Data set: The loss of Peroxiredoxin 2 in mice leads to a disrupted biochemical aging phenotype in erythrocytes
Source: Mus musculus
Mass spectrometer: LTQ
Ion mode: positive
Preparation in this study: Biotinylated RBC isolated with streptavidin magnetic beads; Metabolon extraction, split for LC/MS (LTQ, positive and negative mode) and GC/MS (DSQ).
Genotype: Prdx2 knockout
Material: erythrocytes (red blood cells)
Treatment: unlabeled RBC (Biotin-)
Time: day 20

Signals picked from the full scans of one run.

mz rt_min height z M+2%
377.2 4.53 2.2e4 1 -
461.2 4.53 1.1e4 - -
519.4 4.53 1.1e4 - -
204.1 4.54 9.3e4 - -
236.0 4.54 5.1e4 - -
410.4 4.54 4.2e4 - -
214.1 4.54 3.8e4 - -
291.2 4.54 1.7e4 - -
805.1 4.54 1.3e4 - -
529.2 4.54 1.1e4 - -
187.0 4.55 6.6e4 - -
129.1 4.55 6.2e4 - -
237.1 4.55 2.0e4 - -
384.3 4.55 1.3e4 - -
541.3 4.56 1.5e4 - -
233.2 4.56 4.0e4 - -
412.4 4.56 2.9e4 1 -
542.7 4.56 1.1e4 - -
294.2 4.57 1.7e4 - -
265.1 4.57 1.5e4 - -
210.1 4.58 9.2e4 - -
208.1 4.58 5.0e4 - -
232.1 4.58 4.3e4 - -
561.7 4.58 1.9e4 1 -
295.2 4.58 1.6e4 - -
434.4 4.58 1.6e4 - -
263.1 4.58 1.5e4 - -
414.0 4.58 1.5e4 - -
268.0 4.58 8.8e4 - -
175.0 4.58 6.4e4 - -
423.4 4.58 1.5e4 - -
619.5 4.58 1.5e4 - -
403.2 4.58 1.3e4 - -
562.1 4.58 1.3e4 - -
310.1 4.58 1.2e4 - -
553.3 4.58 1.1e4 1 -
549.2 4.58 1.1e4 - -
433.2 4.59 2.3e4 - -
375.3 4.59 1.9e4 - -
393.1 4.59 1.7e4 - -
